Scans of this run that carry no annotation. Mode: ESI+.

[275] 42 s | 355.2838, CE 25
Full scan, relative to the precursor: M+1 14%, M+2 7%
355.283[1000]
81.071[294]
214.794[272]
95.087[268]
294.707[259]

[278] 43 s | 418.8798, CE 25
97.482[1000]
80.949[604]
400.212[534]
254.505[517]
258.048[512]
136.300[486]
81.168[480]
92.296[468]

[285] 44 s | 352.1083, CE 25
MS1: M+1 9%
102.128[1000]
80.949[90]
183.178[49]
345.297[49]
264.046[46]
115.004[45]
178.833[44]
287.764[42]

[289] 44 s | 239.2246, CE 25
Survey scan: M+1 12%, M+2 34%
102.128[1000]
131.118[220]
89.060[43]
88.076[39]

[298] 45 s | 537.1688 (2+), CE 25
137.046[1000]
1005.046[99]
1021.044[97]
303.499[93]
977.713[89]
969.151[86]
572.110[83]
101.870[78]
90.785[73]
462.019[67]
114.374[66]
114.723[66]

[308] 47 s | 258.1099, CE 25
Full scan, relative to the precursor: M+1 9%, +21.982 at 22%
104.107[1000]
258.111[287]
125.000[54]
184.073[52]
86.097[36]

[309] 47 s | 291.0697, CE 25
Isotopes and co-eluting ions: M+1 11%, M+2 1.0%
159.028[1000]
291.070[131]

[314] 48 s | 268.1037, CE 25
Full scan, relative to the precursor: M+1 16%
136.062[1000]
210.050[901]
155.043[599]
208.105[337]
109.016[150]

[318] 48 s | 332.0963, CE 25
159.028[1000]
264.081[705]
291.070[396]
191.041[165]
196.020[104]
142.159[68]
148.049[67]

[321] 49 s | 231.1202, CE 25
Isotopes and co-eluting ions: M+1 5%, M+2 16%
231.120[1000]
171.063[6]
86.097[6]

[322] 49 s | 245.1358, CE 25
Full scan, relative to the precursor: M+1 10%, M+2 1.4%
245.136[1000]
86.097[8]

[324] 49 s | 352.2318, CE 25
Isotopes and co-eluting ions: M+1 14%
352.231[1000]
292.200[648]
249.194[242]
226.044[33]
80.948[19]

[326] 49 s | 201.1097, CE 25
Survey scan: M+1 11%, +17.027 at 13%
201.110[1000]
201.204[90]
201.071[11]
201.148[6]

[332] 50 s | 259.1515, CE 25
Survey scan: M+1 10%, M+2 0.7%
259.152[1000]
259.107[7]
259.209[7]
259.095[6]

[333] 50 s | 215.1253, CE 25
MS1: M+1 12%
215.126[1000]
215.169[7]

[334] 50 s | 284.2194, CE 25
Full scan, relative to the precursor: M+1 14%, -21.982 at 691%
284.220[1000]
152.057[6]

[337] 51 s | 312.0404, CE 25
176.066[1000]
103.076[23]
89.060[21]

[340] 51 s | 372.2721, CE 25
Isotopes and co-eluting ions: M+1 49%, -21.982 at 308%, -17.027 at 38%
372.275[1000]
354.245[25]
171.102[22]
142.161[18]
166.172[18]
87.878[16]
141.843[16]

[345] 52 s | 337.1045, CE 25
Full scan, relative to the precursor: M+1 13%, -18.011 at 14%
337.104[1000]
87.045[215]
95.081[132]
95.913[123]
101.060[117]
154.075[97]

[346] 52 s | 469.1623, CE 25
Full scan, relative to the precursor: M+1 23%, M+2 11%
469.162[1000]
191.937[11]
395.127[9]
123.024[9]

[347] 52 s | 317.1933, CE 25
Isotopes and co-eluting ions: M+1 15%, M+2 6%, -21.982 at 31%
317.194[1000]
257.137[8]
191.041[6]
277.324[5]

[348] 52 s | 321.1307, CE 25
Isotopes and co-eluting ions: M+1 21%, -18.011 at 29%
321.131[1000]
113.973[18]
114.993[16]

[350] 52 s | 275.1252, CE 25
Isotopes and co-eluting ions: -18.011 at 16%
275.125[1000]
265.261[23]
202.235[19]
105.120[17]

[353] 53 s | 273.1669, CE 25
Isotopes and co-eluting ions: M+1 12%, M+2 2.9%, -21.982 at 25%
273.167[1000]
273.135[10]
273.262[9]
273.104[6]

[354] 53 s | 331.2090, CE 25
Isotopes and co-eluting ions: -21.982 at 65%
331.209[1000]
210.185[13]

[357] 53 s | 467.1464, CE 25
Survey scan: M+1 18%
467.147[1000]
249.222[51]
409.307[49]
88.001[47]
99.949[43]
104.011[41]

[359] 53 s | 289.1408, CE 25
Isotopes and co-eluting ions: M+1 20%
289.139[1000]
90.977[46]

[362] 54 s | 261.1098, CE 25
261.108[1000]
158.100[130]
158.118[68]
254.148[51]
183.111[51]
77.016[43]

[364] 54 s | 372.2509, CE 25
372.246[1000]
97.485[94]
232.659[65]
98.730[58]
135.525[57]
84.758[54]
145.353[51]
171.102[51]
198.202[49]

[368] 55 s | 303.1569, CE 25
303.156[1000]
255.215[69]
237.290[64]

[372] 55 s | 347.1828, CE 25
347.183[1000]
97.482[110]
340.015[64]
209.440[64]
84.484[61]
81.632[57]
94.829[55]

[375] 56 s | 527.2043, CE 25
527.205[1000]
113.108[95]
88.112[67]
133.086[43]
475.110[41]
367.985[38]
140.837[35]

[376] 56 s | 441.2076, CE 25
119.086[1000]
441.207[30]
120.089[26]

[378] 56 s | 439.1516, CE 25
119.086[1000]

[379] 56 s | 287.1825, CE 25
287.183[1000]
193.789[64]
203.229[58]
97.881[54]

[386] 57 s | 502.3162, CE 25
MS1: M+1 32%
88.113[1000]
119.086[28]

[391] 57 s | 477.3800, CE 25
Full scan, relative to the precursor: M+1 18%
102.128[1000]

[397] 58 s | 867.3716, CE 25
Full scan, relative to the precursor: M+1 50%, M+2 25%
453.168[1000]

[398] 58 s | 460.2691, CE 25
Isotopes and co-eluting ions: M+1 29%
119.086[1000]
135.081[245]
415.212[66]
281.139[43]
147.065[31]
129.055[27]

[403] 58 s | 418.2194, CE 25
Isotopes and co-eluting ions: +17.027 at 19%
119.086[1000]
120.089[907]
121.093[256]
122.096[38]
91.055[24]

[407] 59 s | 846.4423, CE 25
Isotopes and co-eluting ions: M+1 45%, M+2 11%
119.086[1000]
135.081[271]
415.212[201]
281.138[71]
147.065[29]
129.055[29]
107.086[22]

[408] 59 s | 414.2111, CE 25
119.086[1000]
414.216[890]
91.055[37]
133.065[20]

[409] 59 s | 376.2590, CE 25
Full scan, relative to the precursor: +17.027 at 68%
376.260[1000]
302.186[40]
293.186[32]
292.202[15]
358.249[14]
209.128[10]
94.064[5]

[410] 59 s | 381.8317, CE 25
97.485[1000]
119.086[579]
97.478[540]
150.555[276]
146.962[240]
152.752[233]
171.356[229]
82.244[217]

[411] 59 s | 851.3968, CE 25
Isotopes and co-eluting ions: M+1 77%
437.194[1000]

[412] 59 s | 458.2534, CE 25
119.086[1000]
135.081[261]
129.055[35]
415.210[33]
281.138[28]
147.065[28]
107.086[21]

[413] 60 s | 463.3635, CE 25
88.113[1000]

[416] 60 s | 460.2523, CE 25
119.086[1000]
135.081[223]
415.211[58]
147.065[34]
281.139[34]
129.055[33]

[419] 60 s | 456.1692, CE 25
456.171[1000]
114.045[10]
114.036[8]
119.086[7]

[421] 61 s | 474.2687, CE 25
119.086[1000]
135.081[198]
415.212[69]
281.139[40]
129.055[28]
147.065[24]

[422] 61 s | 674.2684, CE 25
529.178[1000]
522.151[936]
517.890[814]
116.962[804]
178.906[771]

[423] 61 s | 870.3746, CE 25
455.169[1000]
456.171[787]
454.172[460]
453.168[216]
567.068[24]

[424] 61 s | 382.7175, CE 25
119.086[1000]
244.951[314]
124.833[276]
98.016[272]
151.199[253]

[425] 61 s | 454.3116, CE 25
119.086[1000]

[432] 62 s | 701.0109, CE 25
650.101[1000]
104.999[845]
114.855[823]
473.915[788]

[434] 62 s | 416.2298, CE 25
119.086[1000]
120.089[599]
91.055[25]

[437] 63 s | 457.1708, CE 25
457.173[1000]
119.086[638]
276.032[22]
230.161[21]

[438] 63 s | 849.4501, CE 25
119.086[1000]
120.089[474]
135.080[322]
417.216[172]
136.085[150]
416.217[107]
121.092[104]
750.465[87]
341.256[83]
693.391[81]
460.939[73]
503.057[73]
668.746[73]
84.119[72]
421.441[71]
811.917[69]
218.066[68]

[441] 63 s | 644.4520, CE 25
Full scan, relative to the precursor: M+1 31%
230.248[1000]

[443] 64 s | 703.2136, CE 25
119.086[1000]
78.018[299]
226.951[295]
448.729[267]
177.986[248]

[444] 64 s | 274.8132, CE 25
256.263[1000]
106.087[859]
88.076[738]
102.092[249]

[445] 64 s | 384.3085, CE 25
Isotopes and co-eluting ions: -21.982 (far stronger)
384.308[1000]
384.204[5]

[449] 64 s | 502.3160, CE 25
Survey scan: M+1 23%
88.113[1000]
119.086[35]

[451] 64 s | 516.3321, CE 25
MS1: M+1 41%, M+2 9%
102.128[1000]
119.086[116]
85.102[42]

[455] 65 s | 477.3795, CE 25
102.128[1000]
119.086[31]

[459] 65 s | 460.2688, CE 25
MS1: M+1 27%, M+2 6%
119.086[1000]
135.081[226]
415.211[54]
281.138[35]
129.055[31]
147.065[27]

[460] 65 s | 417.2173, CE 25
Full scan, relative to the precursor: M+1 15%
119.086[1000]
120.089[625]
121.092[158]
91.055[20]

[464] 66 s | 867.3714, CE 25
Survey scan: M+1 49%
453.168[1000]

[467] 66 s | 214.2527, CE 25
214.253[1000]
214.220[6]
214.210[6]

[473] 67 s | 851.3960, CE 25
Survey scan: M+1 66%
437.194[1000]

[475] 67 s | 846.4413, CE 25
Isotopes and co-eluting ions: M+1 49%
119.086[1000]
135.081[268]
415.211[213]
281.139[83]
141.112[60]
180.107[52]

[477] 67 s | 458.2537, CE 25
119.086[1000]
135.081[211]
161.133[84]
162.136[70]
120.089[52]
281.138[32]
107.086[28]
133.101[24]
182.952[24]
99.877[21]

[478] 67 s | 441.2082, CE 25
119.086[1000]
441.207[32]
133.065[21]

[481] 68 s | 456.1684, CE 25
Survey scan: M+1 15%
456.171[1000]
247.893[23]
95.094[20]
121.995[18]
110.090[17]

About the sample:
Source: Homo sapiens
Instrument: Thermo Q Exactive Orbitrap
Run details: blank or medium control
Medium: DMEM with 10% fetal bovine serum
Genotype: control shRNA (shNC)
Material: renal cancer cells
Strain: RCC4
Method: positive ion mode
Extract: methanol-chloroform lipid extraction
Dataset: Targeted Lipidomic Profiling of STBD1 Knockdown in Clear Cell Renal Carcinoma Cells
